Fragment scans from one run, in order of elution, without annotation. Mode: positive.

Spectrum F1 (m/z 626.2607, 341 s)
135.1192;12
141.0163;17
156.0724;14
201.0598;9
241.1289;9
247.1297;9
260.1400;10
265.1187;10
273.1549;15
285.1520;11
286.1519;22
287.1625;27
299.1385;10
300.1528;10
301.1567;10
305.1167;12
319.1358;18
320.1318;14
328.2043;9
329.2103;100
330.2159;25
331.2245;14
358.1814;19
359.1952;9
361.1805;93
362.1844;42
363.1830;11
399.1812;9
430.1855;11
450.2234;13
451.2330;9
456.9934;10
537.2077;11
541.0141;12
623.0320;63
624.0315;28

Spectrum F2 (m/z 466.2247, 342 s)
107.0837;6
137.0584;7
149.0597;6
166.0863;5
189.0905;18
191.1002;7
199.0747;8
201.0909;5
211.0740;6
216.1104;6
225.0884;5
229.0856;7
229.1252;8
237.1310;5
241.1222;6
243.1343;20
253.1201;19
255.1353;12
256.1385;5
261.1469;100
262.1490;23
263.1633;7
267.1353;22
268.1379;7
271.1348;9
273.1420;6
285.1470;25
309.1827;21
325.1788;6
327.1917;43
328.1986;6
329.2058;10
343.1810;5
345.1446;29
345.2051;38
346.2090;7

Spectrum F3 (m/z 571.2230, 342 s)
107.0841;22
120.0824;23
148.0765;32
155.1310;14
156.0732;23
171.0736;17
171.1100;18
176.0682;18
180.0969;20
189.1631;14
194.0802;79
195.0804;19
201.1706;15
237.1002;43
238.1091;31
255.1096;22
255.2154;17
257.1270;100
258.1308;30
269.1275;36
301.0843;17
323.1628;19
326.1857;16
329.2115;17
377.1739;17
379.1245;14
404.1898;18
415.1806;16
432.1898;40
433.1872;17
434.2841;15
450.2058;58
451.1985;26
463.2396;17
557.1229;15
569.2421;16

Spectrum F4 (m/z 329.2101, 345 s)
91.0529;41
105.0714;16
119.0451;14
178.0201;18
189.0887;18
205.0761;38
206.0808;17
209.1173;14
212.0816;18
213.0890;22
225.0858;15
229.0897;17
233.0861;16
234.0792;49
240.0381;21
241.0356;15
242.0413;26
243.0458;16
243.0827;19
253.0489;19
255.1417;14
256.0547;28
258.0489;15
267.1400;19
282.0648;25
292.0641;15
298.0769;13
299.0609;47
309.0719;14
309.1816;23
310.0721;100
310.1873;21
311.0760;36
312.0697;20
327.0789;32
327.2000;13

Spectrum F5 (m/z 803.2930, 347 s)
133.0638;12
133.0864;17
147.1144;17
183.1103;12
204.0510;100
204.0854;20
205.0602;29
236.0228;18
238.0385;15
245.1581;12
279.0918;15
311.0518;30
313.0926;16
344.1836;16
346.1482;15
357.1584;12
359.1602;14
389.1759;12
416.1842;13
433.1624;21
441.2185;12
451.9367;13
545.2643;15
549.2501;15
560.1882;19
578.2004;21
635.2236;21
650.2584;12
653.2355;46
654.2408;15
666.3129;12
671.2430;16
683.4202;13
720.8289;13
785.2761;21
801.4312;13

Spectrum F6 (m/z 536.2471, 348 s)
141.0172;8
185.0601;8
194.1166;16
199.0698;11
215.0693;8
222.1118;53
223.1107;11
227.0703;10
231.1018;15
244.0987;10
245.1061;8
263.1313;10
268.1290;13
271.1334;23
274.1411;14
287.1297;11
300.1562;27
301.1459;10
309.1839;10
310.1644;8
314.2065;10
317.1647;16
324.1972;29
325.1849;21
326.1871;9
327.1923;24
341.1762;12
342.2048;100
343.1917;44
345.2094;16
355.1183;9
359.1788;10
360.2147;39
362.2328;8
457.2117;29
536.2391;13

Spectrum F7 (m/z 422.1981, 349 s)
154.0609;9
166.0870;8
188.0834;8
189.0914;18
193.0607;8
199.0714;11
203.1034;9
205.1059;8
213.0914;15
217.1205;100
218.1250;31
223.1083;11
227.1096;12
229.1203;22
230.1228;11
231.1048;8
240.1089;8
241.1215;49
242.1215;11
242.1591;8
245.1173;9
248.0751;8
253.0813;8
259.1286;13
283.1700;59
287.1447;8
289.1065;8
301.1460;9
301.1789;10
310.1784;10
325.1833;8
343.1664;14
344.1811;10
355.1990;9
386.1729;12
410.1801;8

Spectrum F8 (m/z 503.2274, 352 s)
149.0585;5
231.1012;8
271.1291;4
309.1812;4
327.1949;100
328.1996;28
329.2069;11

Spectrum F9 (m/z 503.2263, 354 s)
95.0864;5
133.0993;5
135.0787;5
145.1057;5
148.0731;5
149.0585;8
162.1091;5
173.0569;6
213.0911;5
227.1026;6
229.1240;5
231.1009;9
232.1011;5
233.1136;6
239.1405;5
244.1104;6
255.1367;5
257.1563;5
259.1343;5
267.1355;7
269.1475;5
271.1304;7
275.1799;5
284.1395;5
285.1913;6
289.1034;5
299.1401;8
305.1312;4
309.1852;6
325.1749;6
327.1379;5
327.1951;100
328.2010;28
329.2069;23
330.2107;4
486.2605;4

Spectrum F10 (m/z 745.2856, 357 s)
129.1003;5
151.0739;8
155.0938;5
175.0732;5
177.0854;15
180.1000;5
213.0929;5
221.0789;26
253.0498;40
254.0528;10
255.0631;5
256.0555;7
287.1359;5
299.0744;4
327.1328;6
343.1872;6
345.1482;5
347.1547;5
357.1513;6
358.0797;5
369.1494;5
405.1671;4
413.1906;12
503.2444;5
531.2273;5
577.2186;22
579.2199;6
595.2326;76
596.2333;25
597.2360;11
613.2403;100
614.2444;28
615.2469;18
634.2042;5
727.2582;5
745.2896;20

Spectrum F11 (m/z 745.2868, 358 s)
175.0698;15
177.0898;26
221.0798;33
222.0808;10
253.0479;47
255.0627;10
259.1632;9
325.1774;10
327.1340;13
327.1838;11
328.1271;12
337.2564;13
341.1749;14
355.2654;38
356.2648;10
361.1877;10
368.1283;10
373.2715;17
375.1560;13
379.1514;10
386.2358;10
413.1888;16
414.1968;10
485.2265;11
494.2264;10
577.2236;14
578.2264;16
595.2333;58
596.2288;41
597.2346;14
613.2395;100
614.2446;46
615.2398;9
696.4412;9
743.4189;13
745.2844;15

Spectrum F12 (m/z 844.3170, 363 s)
297.1823;6
315.1957;4
325.1776;11
343.1892;100
343.2427;5
344.1933;19
345.1917;4
359.1808;5
361.2000;42
361.2531;4
362.2048;8
393.1735;8
401.1806;6
418.2050;6
419.1886;19
420.2014;7
436.2140;35
437.2121;11
465.1923;4
502.2290;5
504.2072;7
522.2149;66
523.2184;15
524.2131;7
539.2407;93
540.2471;17
541.2363;6
593.2540;45
594.2549;11
595.2540;7
650.2815;5
668.2856;42
669.2902;12
715.2753;7
769.2870;6
844.3239;6

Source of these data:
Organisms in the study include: Homo sapiens, Rattus norvegicus
MS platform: maXis
Preparation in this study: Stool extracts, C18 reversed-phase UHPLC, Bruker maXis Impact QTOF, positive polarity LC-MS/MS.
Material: stool
Method: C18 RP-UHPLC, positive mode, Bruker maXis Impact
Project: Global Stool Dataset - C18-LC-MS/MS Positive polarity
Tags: Stool
